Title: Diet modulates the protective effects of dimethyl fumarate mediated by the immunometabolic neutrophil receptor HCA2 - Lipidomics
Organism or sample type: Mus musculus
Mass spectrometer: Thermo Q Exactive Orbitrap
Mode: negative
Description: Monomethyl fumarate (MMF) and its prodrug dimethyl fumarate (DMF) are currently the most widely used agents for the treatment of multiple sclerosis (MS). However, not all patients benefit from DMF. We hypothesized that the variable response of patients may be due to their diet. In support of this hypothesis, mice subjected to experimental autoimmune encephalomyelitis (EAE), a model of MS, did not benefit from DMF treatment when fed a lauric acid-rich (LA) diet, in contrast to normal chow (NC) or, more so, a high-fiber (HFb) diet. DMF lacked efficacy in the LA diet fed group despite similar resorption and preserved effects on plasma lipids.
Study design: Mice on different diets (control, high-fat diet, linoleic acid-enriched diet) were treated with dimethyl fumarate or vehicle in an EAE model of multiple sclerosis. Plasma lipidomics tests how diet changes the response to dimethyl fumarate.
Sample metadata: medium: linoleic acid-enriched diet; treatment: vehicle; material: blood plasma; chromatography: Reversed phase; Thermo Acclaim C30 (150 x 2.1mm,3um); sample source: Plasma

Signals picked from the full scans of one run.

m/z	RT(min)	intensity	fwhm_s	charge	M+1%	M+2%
976.846	36.72	1.2e5	11	-	-	-
420.841	36.72	1.2e5	36	-	-	-
1234.778	36.72	1.1e5	10	-	-	-
888.881	36.72	1.1e5	14	-	-	-
1343.767	36.72	1.1e5	10	-	-	-
690.880	36.72	1.0e5	8	-	-	-
1384.769	36.72	1.0e5	11	-	-	-
643.852	36.72	1.0e5	272	-	-	-
997.325	36.72	9.2e4	10	2	151	-
1024.856	36.72	9.2e4	12	-	-	-
1540.724	36.72	8.7e4	7	-	-	-
1248.794	36.72	8.6e4	11	-	-	-
1092.845	36.72	8.5e4	11	-	-	-
1554.735	36.72	8.5e4	8	-	-	-
1031.316	36.72	8.5e4	11	-	-	-
1044.834	36.72	8.2e4	8	-	-	-
697.887	36.72	8.0e4	10	-	-	-
840.870	36.72	8.0e4	10	-	-	-
366.906	36.72	7.8e4	18	-	-	-
772.883	36.72	7.3e4	10	-	-	-
779.827	36.72	7.0e4	502	-	-	-
1228.813	36.72	6.8e4	8	-	-	-
1160.832	36.72	6.8e4	10	-	-	-
1365.977	36.72	6.7e4	16	-	-	-
1622.726	36.72	6.6e4	8	-	-	-
861.348	36.72	6.5e4	7	-	-	-
827.354	36.72	6.4e4	8	-	-	-
1302.769	36.72	6.3e4	11	-	-	-
575.864	36.72	6.2e4	16	-	-	-
1296.805	36.72	6.1e4	11	-	-	-
1432.774	36.72	5.3e4	10	-	-	-
1140.800	36.72	4.9e4	10	-	-	-
398.951	36.72	4.5e4	11	-	-	-
569.854	36.72	4.5e4	7	-	-	-
383.982	36.78	2.8e5	8	1	21	-
458.001	36.78	1.9e5	8	1	27	-
532.020	36.78	1.4e5	10	-	-	-
500.785	36.78	1.1e5	29	-	-	-
970.826	36.78	7.4e4	15	-	-	-
1038.814	36.78	5.4e4	17	-	-	-
